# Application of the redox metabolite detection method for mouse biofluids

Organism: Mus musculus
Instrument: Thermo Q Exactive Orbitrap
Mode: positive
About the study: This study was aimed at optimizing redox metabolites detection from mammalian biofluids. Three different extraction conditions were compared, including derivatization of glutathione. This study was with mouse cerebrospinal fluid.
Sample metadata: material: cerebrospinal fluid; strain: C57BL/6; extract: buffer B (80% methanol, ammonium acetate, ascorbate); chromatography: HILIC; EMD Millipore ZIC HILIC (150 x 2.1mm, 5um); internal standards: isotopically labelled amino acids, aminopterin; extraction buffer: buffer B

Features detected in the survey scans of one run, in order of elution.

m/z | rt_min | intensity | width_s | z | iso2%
129.091 | 10.72 | 1.7e4 | 28 | - | -
452.986 | 10.76 | 5.4e4 | 18 | - | -
131.085 | 10.76 | 3.1e4 | 239 | - | -
211.169 | 10.76 | 2.4e4 | 13 | - | -
185.154 | 10.76 | 2.2e4 | 33 | - | -
340.267 | 10.76 | 2.2e4 | 9 | - | -
156.102 | 10.76 | 1.2e4 | 9 | - | -
213.185 | 10.80 | 2.5e4 | 11 | - | -
446.968 | 10.80 | 2.5e4 | 11 | - | -
193.002 | 10.80 | 1.9e4 | 13 | - | -
217.107 | 10.80 | 1.9e4 | 11 | - | -
550.217 | 10.80 | 1.7e4 | 13 | - | -
498.960 | 10.83 | 5.3e4 | 20 | - | -
356.966 | 10.83 | 4.6e4 | 22 | - | -
233.113 | 10.83 | 4.1e4 | 11 | - | -
461.002 | 10.83 | 3.6e4 | 15 | - | -
196.982 | 10.83 | 3.6e4 | 26 | - | -
165.051 | 10.83 | 3.3e4 | 20 | - | -
241.066 | 10.83 | 2.7e4 | 11 | - | -
261.121 | 10.83 | 2.4e4 | 33 | - | -
434.943 | 10.83 | 2.2e4 | 15 | - | -
230.140 | 10.83 | 2.1e4 | 22 | - | -
144.102 | 10.83 | 1.7e4 | 18 | - | -
116.107 | 10.83 | 1.7e4 | 11 | - | -
280.162 | 10.83 | 1.6e4 | 9 | - | -
154.086 | 10.83 | 1.3e4 | 11 | - | -
327.995 | 10.83 | 1.3e4 | 9 | - | -
294.007 | 10.87 | 5.5e4 | 28 | - | -
454.997 | 10.87 | 4.1e4 | 13 | - | -
706.982 | 10.87 | 3.5e4 | 11 | - | -
474.968 | 10.87 | 2.7e4 | 15 | - | -
127.075 | 10.87 | 2.7e4 | 76 | - | -
138.055 | 10.87 | 2.6e4 | 18 | - | -
728.962 | 10.87 | 2.4e4 | 11 | - | -
734.978 | 10.87 | 2.3e4 | 9 | - | -
490.982 | 10.87 | 2.1e4 | 9 | - | -
165.068 | 10.87 | 2.0e4 | 9 | - | -
332.005 | 10.87 | 1.8e4 | 13 | - | -
212.164 | 10.87 | 1.8e4 | 9 | - | -
539.163 | 10.87 | 1.6e4 | 9 | - | -
355.970 | 10.87 | 1.1e4 | 9 | - | -
240.033 | 10.91 | 4.2e4 | 28 | - | -
257.044 | 10.91 | 3.5e4 | 33 | - | -
200.040 | 10.91 | 3.5e4 | 20 | - | -
296.956 | 10.91 | 3.3e4 | 35 | - | -
231.011 | 10.91 | 3.2e4 | 9 | - | -
520.943 | 10.91 | 3.1e4 | 9 | - | -
329.029 | 10.91 | 2.6e4 | 18 | - | -
351.011 | 10.91 | 2.5e4 | 13 | - | -
383.012 | 10.91 | 2.3e4 | 9 | - | -
445.119 | 10.91 | 2.1e4 | 26 | - | -
234.028 | 10.91 | 1.9e4 | 11 | - | -
256.010 | 10.91 | 1.8e4 | 9 | - | -
573.490 | 10.91 | 1.8e4 | 9 | - | -
118.050 | 10.91 | 1.7e4 | 15 | - | -
389.017 | 10.91 | 1.3e4 | 9 | - | -
181.122 | 10.94 | 2.2e4 | 28 | - | -
166.046 | 10.94 | 2.1e4 | 20 | - | -
128.071 | 10.94 | 1.9e4 | 11 | - | -
297.058 | 10.94 | 1.6e4 | 13 | - | -
125.107 | 10.94 | 1.5e4 | 9 | - | -
208.191 | 10.98 | 3.8e4 | 162 | - | -
290.948 | 10.98 | 3.6e4 | 24 | - | -
229.235 | 10.98 | 3.1e4 | 24 | - | -
664.461 | 10.98 | 3.0e4 | 11 | - | -
220.177 | 10.98 | 2.6e4 | 33 | - | -
448.290 | 10.98 | 2.4e4 | 33 | - | -
210.196 | 10.98 | 2.2e4 | 15 | - | -
189.149 | 10.98 | 2.2e4 | 11 | - | -
437.345 | 10.98 | 2.2e4 | 13 | - | -
170.117 | 10.98 | 2.1e4 | 22 | - | -
362.211 | 10.98 | 1.9e4 | 15 | - | -
244.190 | 10.98 | 1.8e4 | 20 | - | -
526.431 | 10.98 | 1.7e4 | 26 | - | -
183.149 | 10.98 | 1.6e4 | 11 | - | -
117.102 | 10.98 | 1.6e4 | 13 | - | -
137.096 | 10.98 | 1.5e4 | 9 | - | -
116.071 | 10.98 | 1.4e4 | 11 | - | -
86.060 | 11.02 | 3.3e4 | 123 | - | -
180.044 | 11.02 | 3.3e4 | 92 | - | -
83.060 | 11.02 | 3.1e4 | 61 | - | -
125.038 | 11.02 | 3.0e4 | 20 | - | -
122.060 | 11.02 | 2.9e4 | 39 | - | -
173.154 | 11.02 | 2.8e4 | 22 | - | -
351.066 | 11.02 | 2.5e4 | 9 | - | -
252.159 | 11.02 | 2.5e4 | 37 | - | -
452.002 | 11.02 | 2.5e4 | 11 | - | -
121.040 | 11.02 | 2.4e4 | 24 | - | -
116.002 | 11.02 | 2.4e4 | 24 | - | -
215.164 | 11.02 | 2.3e4 | 18 | - | -
193.122 | 11.02 | 2.2e4 | 18 | - | -
164.136 | 11.02 | 2.1e4 | 39 | - | -
184.181 | 11.02 | 2.0e4 | 11 | - | -
278.989 | 11.02 | 2.0e4 | 15 | - | -
188.129 | 11.02 | 2.0e4 | 18 | - | -
74.060 | 11.02 | 1.9e4 | 11 | - | -
157.086 | 11.02 | 1.8e4 | 13 | - | -
239.128 | 11.02 | 1.7e4 | 15 | - | -
238.180 | 11.02 | 1.7e4 | 9 | - | -
183.138 | 11.02 | 1.6e4 | 35 | - | -
194.154 | 11.02 | 1.4e4 | 9 | - | -
187.133 | 11.02 | 1.3e4 | 18 | - | -
243.980 | 11.05 | 5.2e4 | 11 | - | -
177.051 | 11.05 | 3.4e4 | 15 | - | -
490.123 | 11.05 | 3.3e4 | 18 | - | -
206.067 | 11.05 | 2.7e4 | 37 | - | -
120.044 | 11.05 | 2.6e4 | 35 | - | -
197.154 | 11.05 | 2.2e4 | 57 | - | -
292.972 | 11.09 | 4.0e4 | 31 | - | -
202.990 | 11.09 | 3.6e4 | 42 | - | -
350.326 | 11.09 | 2.9e4 | 18 | - | -
166.097 | 11.09 | 2.4e4 | 22 | - | -
327.252 | 11.09 | 2.2e4 | 15 | - | -
380.938 | 11.09 | 2.1e4 | 33 | - | -
304.936 | 11.09 | 1.5e4 | 13 | - | -
142.948 | 11.13 | 5.2e4 | 79 | - | -
186.149 | 11.13 | 3.3e4 | 28 | - | -
330.932 | 11.13 | 3.1e4 | 26 | - | -
102.055 | 11.13 | 2.7e4 | 127 | - | -
158.118 | 11.13 | 2.3e4 | 13 | - | -
118.068 | 11.13 | 2.3e4 | 31 | - | -
404.236 | 11.13 | 1.8e4 | 9 | - | -
136.076 | 11.13 | 1.6e4 | 13 | - | -
372.951 | 11.13 | 1.2e4 | 9 | - | -
322.294 | 11.16 | 2.8e4 | 33 | - | -
403.304 | 11.16 | 2.8e4 | 9 | - | -
314.967 | 11.16 | 2.6e4 | 39 | - | -
251.070 | 11.16 | 2.5e4 | 35 | - | -
557.246 | 11.16 | 2.4e4 | 42 | - | -
521.380 | 11.16 | 2.4e4 | 42 | - | -
396.915 | 11.16 | 2.0e4 | 9 | - | -
351.010 | 11.16 | 1.6e4 | 9 | - | -
218.895 | 11.20 | 2.3e4 | 24 | - | -
405.299 | 11.20 | 2.0e4 | 11 | - | -
109.101 | 11.20 | 2.0e4 | 26 | - | -
177.112 | 11.20 | 1.8e4 | 13 | - | -
182.024 | 11.20 | 1.8e4 | 46 | - | -
90.091 | 11.24 | 3.3e4 | 31 | - | -
167.107 | 11.24 | 3.0e4 | 35 | - | -
183.102 | 11.24 | 2.5e4 | 24 | - | -
185.154 | 11.24 | 2.4e4 | 20 | - | -
220.925 | 11.24 | 2.0e4 | 35 | - | -
178.903 | 11.24 | 1.2e4 | 9 | - | -
173.165 | 11.27 | 2.5e4 | 55 | - | -
312.167 | 11.27 | 2.5e4 | 134 | - | -
138.055 | 11.27 | 2.5e4 | 13 | - | -
180.110 | 11.27 | 2.3e4 | 18 | - | -
437.345 | 11.27 | 2.1e4 | 11 | - | -
118.086 | 11.27 | 1.8e4 | 20 | - | -
120.089 | 11.27 | 1.7e4 | 24 | - | -
344.892 | 11.27 | 1.6e4 | 9 | - | -
464.143 | 11.31 | 2.7e4 | 166 | - | -
252.123 | 11.31 | 2.7e4 | 37 | - | -
239.127 | 11.31 | 2.3e4 | 9 | - | -
278.268 | 11.31 | 2.2e4 | 22 | - | -
686.200 | 11.31 | 1.9e4 | 18 | - | -
217.950 | 11.31 | 1.8e4 | 18 | - | -
235.154 | 11.31 | 1.2e4 | 15 | - | -
217.107 | 11.34 | 2.2e4 | 24 | - | -
171.959 | 11.34 | 2.1e4 | 11 | - | -
247.226 | 11.34 | 1.9e4 | 20 | - | -
394.352 | 11.34 | 1.9e4 | 15 | - | -
159.100 | 11.34 | 1.5e4 | 9 | - | -
151.075 | 11.34 | 1.5e4 | 15 | - | -
236.897 | 11.38 | 3.2e4 | 37 | - | -
268.190 | 11.38 | 2.6e4 | 28 | - | -
297.960 | 11.38 | 2.3e4 | 35 | - | -
251.046 | 11.38 | 2.1e4 | 15 | - | -
168.138 | 11.38 | 2.0e4 | 11 | - | -
132.102 | 11.38 | 2.0e4 | 26 | - | -
445.119 | 11.38 | 1.9e4 | 18 | - | -
332.998 | 11.38 | 1.9e4 | 24 | - | -
550.216 | 11.38 | 1.7e4 | 18 | - | -
125.038 | 11.42 | 3.6e4 | 18 | - | -
493.350 | 11.42 | 3.2e4 | 39 | - | -
144.065 | 11.42 | 2.4e4 | 68 | - | -
122.096 | 11.42 | 2.1e4 | 35 | - | -
172.141 | 11.42 | 2.0e4 | 24 | - | -
375.937 | 11.42 | 1.8e4 | 13 | - | -
314.146 | 11.42 | 1.6e4 | 15 | - | -
74.060 | 11.42 | 1.5e4 | 13 | - | -
87.044 | 11.42 | 1.5e4 | 15 | - | -
136.076 | 11.42 | 1.2e4 | 9 | - | -
164.930 | 11.45 | 4.8e4 | 35 | - | -
294.227 | 11.45 | 3.7e4 | 37 | - | -
476.394 | 11.45 | 3.4e4 | 37 | - | -
203.183 | 11.45 | 3.2e4 | 92 | - | -
620.436 | 11.45 | 3.2e4 | 13 | - | -
140.118 | 11.45 | 3.2e4 | 24 | - | -
685.201 | 11.45 | 3.0e4 | 88 | - | -
664.461 | 11.45 | 2.9e4 | 18 | - | -
415.211 | 11.45 | 2.8e4 | 31 | - | -
304.899 | 11.45 | 2.6e4 | 33 | - | -
181.122 | 11.45 | 2.5e4 | 31 | - | -
408.272 | 11.45 | 2.3e4 | 20 | - | -
308.885 | 11.45 | 2.3e4 | 20 | - | -
122.060 | 11.45 | 2.3e4 | 31 | - | -
184.181 | 11.45 | 2.2e4 | 15 | - | -
252.159 | 11.45 | 2.1e4 | 18 | - | -
759.219 | 11.45 | 2.1e4 | 37 | - | -
